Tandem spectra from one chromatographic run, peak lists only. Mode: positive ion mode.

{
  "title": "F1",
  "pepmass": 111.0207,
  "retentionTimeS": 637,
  "peakList": [[78.9998, 21], [88.0058, 69], [89.0012, 4], [91.0095, 10], [93.0023, 11], [97.0091, 100], [100.0135, 14], [106.0137, 12], [109.0184, 24]]
}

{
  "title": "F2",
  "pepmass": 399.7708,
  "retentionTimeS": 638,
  "peakList": [[111.1221, 8], [118.9221, 8], [125.0020, 18], [127.0025, 7], [136.9334, 12], [145.1042, 9], [149.0300, 8], [163.0107, 9], [171.1379, 49], [173.0955, 7], [181.0258, 12], [184.0750, 6], [192.9656, 9], [222.0830, 10], [225.1209, 9], [242.0679, 9], [258.0428, 9], [295.1954, 28], [296.2064, 7], [299.1573, 7], [311.1880, 14], [313.1614, 9], [313.2072, 12], [314.2106, 12], [321.1365, 11], [321.2101, 40], [323.2185, 7], [331.1917, 10], [331.2186, 24], [332.2200, 24], [339.1776, 7], [339.2191, 100], [340.2261, 9], [341.2281, 7], [357.2293, 20], [399.7689, 84]]
}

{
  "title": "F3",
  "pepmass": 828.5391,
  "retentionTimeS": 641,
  "peakList": [[104.1075, 2], [124.9985, 4], [146.9828, 7], [184.0738, 100], [185.0787, 6], [628.5367, 2], [645.4866, 2], [649.5182, 11], [650.5193, 3], [769.4674, 2], [773.5102, 8], [774.5193, 4], [826.5191, 8], [828.5439, 21]]
}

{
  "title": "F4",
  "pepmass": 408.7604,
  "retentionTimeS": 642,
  "peakList": [[85.0901, 35], [86.0957, 73], [123.0828, 32], [125.0014, 30], [150.9816, 33], [152.9928, 32], [155.0124, 34], [184.0771, 48], [185.0114, 42], [195.9342, 39], [202.9940, 32], [205.0164, 39], [212.9529, 32], [228.9405, 44], [233.0152, 35], [235.1079, 36], [247.1080, 41], [250.0821, 38], [267.2798, 41], [313.2079, 100], [318.3748, 41], [331.2088, 67], [332.1802, 39], [336.1846, 40], [337.1750, 50], [338.1839, 55], [339.1844, 65], [340.2028, 47], [341.3030, 31], [353.1986, 44], [357.1951, 39], [358.1864, 31], [386.7607, 78], [387.2704, 31], [395.7646, 30], [407.2535, 45]]
}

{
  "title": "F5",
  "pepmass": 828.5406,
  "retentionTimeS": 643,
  "peakList": [[86.0978, 4], [124.9999, 4], [146.9821, 11], [184.0744, 100], [185.0775, 11], [627.5414, 3], [645.4785, 7], [646.4838, 2], [649.5193, 14], [650.5201, 5], [769.4729, 5], [770.4769, 2], [773.5067, 13], [774.5148, 3], [810.5432, 2], [811.5416, 2], [812.5258, 2], [813.5277, 3], [814.5707, 2], [824.5544, 2], [826.5298, 4], [828.5397, 24]]
}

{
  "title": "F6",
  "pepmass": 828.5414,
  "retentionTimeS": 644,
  "peakList": [[86.0944, 3], [146.9829, 10], [184.0738, 100], [185.0767, 6], [341.3034, 3], [627.5322, 6], [645.4857, 3], [649.5165, 13], [650.5220, 5], [769.4775, 3], [773.5096, 7], [774.5024, 2], [826.5228, 3], [828.5454, 29]]
}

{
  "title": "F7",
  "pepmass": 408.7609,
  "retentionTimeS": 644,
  "peakList": [[86.0969, 97], [87.1011, 34], [95.0866, 38], [125.0024, 49], [133.0028, 48], [160.9922, 32], [163.0160, 77], [167.0146, 42], [174.9880, 31], [184.0723, 100], [186.9993, 36], [189.0075, 52], [201.0257, 40], [222.0948, 32], [223.0821, 40], [226.0403, 32], [227.0977, 31], [229.0391, 40], [237.1141, 31], [264.8799, 55], [269.0041, 35], [284.2751, 39], [295.1954, 42], [313.1911, 34], [313.2154, 61], [314.2046, 35], [314.2779, 35], [331.1727, 32], [333.1388, 31], [334.1827, 45], [339.1800, 70], [341.1751, 71], [350.1974, 44], [354.1947, 74], [386.7762, 71], [407.1921, 51]]
}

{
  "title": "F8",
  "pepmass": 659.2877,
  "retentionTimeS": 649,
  "peakList": [[121.0347, 8], [124.0811, 4], [147.1194, 5], [161.0956, 4], [170.0154, 6], [184.0799, 9], [262.0041, 8], [270.0023, 4], [280.2624, 4], [307.2874, 3], [322.0764, 6], [390.1635, 6], [395.0683, 4], [434.3195, 8], [475.3390, 4], [515.3679, 3], [551.3300, 3], [582.2354, 9], [586.5611, 5], [639.3041, 8], [655.4387, 3], [657.3802, 6], [659.2877, 100]]
}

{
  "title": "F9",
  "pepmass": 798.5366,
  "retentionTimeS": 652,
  "peakList": [[86.0975, 3], [124.9977, 7], [131.0809, 2], [162.9566, 4], [184.0739, 100], [185.0780, 9], [577.5235, 3], [613.4471, 4], [615.4582, 2], [653.5524, 9], [654.5519, 5], [655.5878, 2], [737.4323, 5], [739.4667, 5], [740.4651, 3], [760.5928, 2], [779.5239, 2], [781.5165, 3], [783.5913, 2], [793.4695, 3], [794.5696, 5], [795.5054, 4], [795.5801, 6], [796.4410, 3], [796.5090, 12], [796.6136, 7], [798.5438, 24]]
}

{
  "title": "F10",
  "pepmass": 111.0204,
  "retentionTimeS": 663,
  "peakList": [[79.0005, 18], [79.9990, 10], [88.0054, 100], [89.0013, 11], [94.0020, 12], [97.0105, 32], [98.0089, 8], [100.0122, 20], [106.0120, 9], [109.0219, 10]]
}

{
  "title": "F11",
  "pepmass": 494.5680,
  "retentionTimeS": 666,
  "peakList": [[81.0987, 2], [109.1043, 1], [119.0875, 1], [173.8850, 1], [184.0727, 2], [200.0228, 1], [203.1217, 1], [272.0024, 1], [283.1946, 2], [325.1509, 2], [361.1625, 1], [399.7736, 1], [407.9804, 2], [425.3560, 3], [471.0601, 2], [476.7894, 1], [478.3648, 2], [482.7867, 1], [484.9173, 1], [490.8940, 1], [492.4180, 3], [494.5664, 100]]
}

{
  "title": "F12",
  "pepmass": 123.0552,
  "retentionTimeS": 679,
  "peakList": [[78.0342, 2], [123.0544, 100]]
}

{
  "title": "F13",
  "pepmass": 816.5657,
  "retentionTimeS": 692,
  "peakList": [[124.9995, 3], [184.0741, 100], [185.0773, 15], [186.0804, 3], [812.6080, 10], [813.6105, 5], [814.5588, 18], [816.5685, 6]]
}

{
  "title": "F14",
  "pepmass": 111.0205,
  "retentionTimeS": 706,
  "peakList": [[88.0046, 100], [91.0100, 31], [97.0095, 67], [98.0067, 35], [107.0152, 43], [109.0185, 70]]
}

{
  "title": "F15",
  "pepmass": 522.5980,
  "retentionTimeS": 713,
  "peakList": [[145.9179, 1], [178.0688, 2], [211.1380, 2], [270.3173, 2], [311.2940, 1], [319.9758, 1], [322.1934, 1], [423.4691, 1], [452.3705, 1], [454.2446, 1], [469.6741, 1], [476.3007, 1], [505.3837, 1], [510.1575, 1], [510.1926, 1], [517.7408, 1], [519.3152, 1], [519.4281, 1], [520.3298, 1], [520.4426, 2], [520.4736, 1], [520.5690, 1], [520.6104, 1], [522.5953, 100]]
}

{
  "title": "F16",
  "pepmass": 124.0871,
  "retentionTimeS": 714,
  "peakList": [[122.1124, 3], [124.0872, 100]]
}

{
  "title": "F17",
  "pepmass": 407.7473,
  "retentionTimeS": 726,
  "peakList": [[86.0964, 54], [131.0017, 30], [142.9990, 29], [144.0013, 39], [164.9900, 25], [167.0107, 33], [169.0187, 35], [171.0347, 29], [173.0104, 28], [174.9921, 36], [178.9832, 35], [181.0350, 42], [183.0357, 45], [184.9886, 61], [185.0229, 49], [185.0518, 36], [189.0078, 40], [201.0067, 36], [207.0285, 29], [213.0217, 64], [256.0139, 25], [260.0026, 35], [282.0139, 37], [283.2613, 29], [298.0064, 27], [309.1359, 42], [311.1966, 29], [313.1690, 33], [331.1659, 35], [332.1845, 31], [334.1673, 39], [337.1651, 100], [338.1721, 59], [339.1642, 39], [352.1781, 47], [407.7515, 76]]
}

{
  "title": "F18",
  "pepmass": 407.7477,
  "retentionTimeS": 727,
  "peakList": [[85.1018, 15], [95.0844, 12], [125.0028, 28], [140.9798, 13], [146.0002, 15], [150.9814, 14], [153.0230, 15], [154.9985, 17], [156.9976, 12], [161.0079, 13], [163.0155, 14], [171.0300, 15], [178.9981, 13], [184.0719, 28], [184.9871, 14], [185.0048, 19], [189.0099, 41], [195.0666, 14], [196.0499, 22], [199.0058, 14], [200.9874, 18], [206.1595, 12], [213.0233, 18], [217.0375, 13], [238.0871, 19], [238.9066, 13], [258.0128, 13], [268.0933, 14], [269.0057, 13], [276.0167, 21], [291.1537, 20], [293.0308, 23], [337.1699, 100], [338.1646, 23], [339.1719, 20], [340.1669, 24]]
}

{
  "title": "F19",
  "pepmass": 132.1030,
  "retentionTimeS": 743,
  "peakList": [[86.0974, 61], [107.0142, 12], [110.0611, 8], [111.0230, 7], [115.9673, 10], [123.9774, 5], [132.1029, 100]]
}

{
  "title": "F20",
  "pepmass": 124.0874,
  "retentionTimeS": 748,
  "peakList": [[80.0490, 6], [84.0438, 4], [124.0881, 100]]
}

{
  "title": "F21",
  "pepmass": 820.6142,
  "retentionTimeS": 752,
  "peakList": [[124.9992, 4], [184.0741, 100], [185.0773, 6], [186.0777, 3], [341.2998, 3], [639.4960, 3], [641.5056, 3], [679.5651, 11], [680.5734, 4], [763.4778, 3], [765.4955, 4], [816.7070, 3], [817.5301, 3], [818.6020, 8], [820.6187, 15]]
}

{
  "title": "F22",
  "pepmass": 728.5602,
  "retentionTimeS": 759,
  "peakList": [[79.0548, 2], [81.0704, 3], [125.0001, 6], [155.0114, 2], [184.0738, 100], [185.0782, 6], [265.2552, 5], [279.2684, 3], [292.3018, 3], [305.2864, 3], [308.2964, 6], [339.2902, 72], [340.2922, 16], [341.2982, 4], [390.2769, 16], [391.2787, 6], [392.2752, 2], [462.2956, 9], [464.3097, 3], [587.5407, 19], [588.5444, 10], [589.5317, 5], [591.5296, 5], [681.4847, 2], [685.4342, 5], [686.4374, 4], [724.5342, 2], [725.5277, 14], [726.5401, 7], [728.5629, 86]]
}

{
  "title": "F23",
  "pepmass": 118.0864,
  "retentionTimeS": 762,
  "peakList": [[116.9819, 12], [117.0699, 13], [117.9582, 7], [118.0865, 100]]
}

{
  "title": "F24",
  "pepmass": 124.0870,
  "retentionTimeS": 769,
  "peakList": [[123.0558, 13], [123.0953, 16], [123.8399, 1], [124.0407, 27], [124.0863, 100]]
}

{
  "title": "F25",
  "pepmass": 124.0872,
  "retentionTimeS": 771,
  "peakList": [[83.0588, 2], [124.0868, 100]]
}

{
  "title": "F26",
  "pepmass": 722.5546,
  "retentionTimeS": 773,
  "peakList": [[124.9982, 2], [164.0099, 3], [184.0735, 100], [185.0782, 5], [577.5282, 3], [578.5143, 3], [681.4761, 2], [683.4942, 3], [685.4376, 3], [718.5690, 2], [719.5283, 6], [719.5829, 7], [720.4618, 2], [720.5538, 25], [722.5536, 75]]
}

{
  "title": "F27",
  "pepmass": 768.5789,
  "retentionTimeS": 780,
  "peakList": [[86.0972, 2], [125.0001, 4], [146.9834, 4], [184.0737, 100], [185.0778, 9], [341.3075, 8], [585.4893, 2], [627.5364, 17], [628.5402, 12], [629.5502, 12], [630.5518, 6], [709.4879, 2], [766.5689, 6], [768.5825, 46]]
}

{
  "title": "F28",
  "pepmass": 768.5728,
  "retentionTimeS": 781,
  "peakList": [[86.0988, 2], [124.9998, 4], [146.9800, 7], [184.0738, 100], [185.0745, 5], [341.3057, 6], [585.4862, 2], [586.4858, 2], [623.5071, 2], [627.5339, 31], [628.5416, 8], [629.5508, 14], [630.5515, 6], [709.4824, 4], [766.5714, 3]]
}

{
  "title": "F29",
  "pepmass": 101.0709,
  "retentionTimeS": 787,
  "peakList": [[100.5090, 7], [101.0724, 100]]
}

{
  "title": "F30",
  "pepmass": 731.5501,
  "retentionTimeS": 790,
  "peakList": [[125.0027, 4], [184.0736, 100], [185.0768, 7], [337.2745, 9], [338.2766, 3], [339.2898, 5], [365.3038, 2], [392.2875, 3], [587.5295, 2], [588.5490, 3], [589.5671, 5], [590.5497, 3], [728.5629, 8], [729.5178, 2], [729.5578, 4], [731.5444, 14]]
}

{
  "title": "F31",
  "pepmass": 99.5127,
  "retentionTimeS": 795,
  "peakList": [[78.9996, 9], [83.9961, 8], [88.0041, 88], [89.0027, 29], [90.0029, 8], [91.0080, 9], [97.0105, 100], [98.0087, 7]]
}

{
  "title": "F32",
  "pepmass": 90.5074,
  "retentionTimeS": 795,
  "peakList": [[76.9324, 5], [78.9988, 44], [83.9945, 9], [88.0044, 100], [88.0607, 2]]
}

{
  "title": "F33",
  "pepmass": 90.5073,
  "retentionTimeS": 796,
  "peakList": [[78.9986, 32], [79.9974, 9], [83.9963, 22], [88.0045, 100], [88.9107, 5], [89.0025, 2]]
}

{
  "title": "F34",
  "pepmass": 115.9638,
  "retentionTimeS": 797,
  "peakList": [[74.9371, 17], [75.9321, 3], [92.0259, 3], [92.9481, 19], [102.9431, 11], [104.9527, 3], [105.9458, 2], [115.9634, 100]]
}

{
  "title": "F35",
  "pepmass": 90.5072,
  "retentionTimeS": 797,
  "peakList": [[75.9430, 3], [77.9582, 2], [79.0002, 25], [79.9971, 8], [83.9969, 10], [85.9433, 3], [87.0049, 3], [88.0049, 100], [89.0022, 21]]
}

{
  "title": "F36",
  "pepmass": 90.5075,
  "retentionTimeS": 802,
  "peakList": [[77.9999, 28], [78.0751, 3], [79.0002, 16], [79.9956, 4], [82.9945, 9], [83.9965, 8], [87.0049, 100], [88.0050, 49], [89.0016, 11]]
}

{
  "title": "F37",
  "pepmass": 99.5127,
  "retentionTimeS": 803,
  "peakList": [[77.9984, 18], [78.9962, 9], [79.9948, 5], [87.0042, 100], [88.0044, 50], [88.9923, 7], [93.0012, 5], [96.0100, 23], [97.0103, 69], [97.0734, 3], [98.0046, 7]]
}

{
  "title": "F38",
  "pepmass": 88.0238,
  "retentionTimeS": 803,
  "peakList": [[78.0010, 100], [79.0010, 67]]
}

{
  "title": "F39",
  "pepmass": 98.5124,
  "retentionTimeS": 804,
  "peakList": [[77.9996, 15], [78.9995, 7], [82.9977, 9], [87.0042, 100], [88.0035, 7], [89.0017, 9], [89.9651, 10], [90.0047, 6], [90.9408, 8], [91.0051, 9], [95.0136, 19], [96.0110, 53], [97.0093, 35]]
}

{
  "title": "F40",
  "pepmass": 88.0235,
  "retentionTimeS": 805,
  "peakList": [[74.9966, 17], [77.9990, 89], [79.0171, 27], [82.9929, 42], [86.0075, 100]]
}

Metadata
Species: Mus musculus
Acquired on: maXis
Sample: health: autism spectrum disorder model
Project: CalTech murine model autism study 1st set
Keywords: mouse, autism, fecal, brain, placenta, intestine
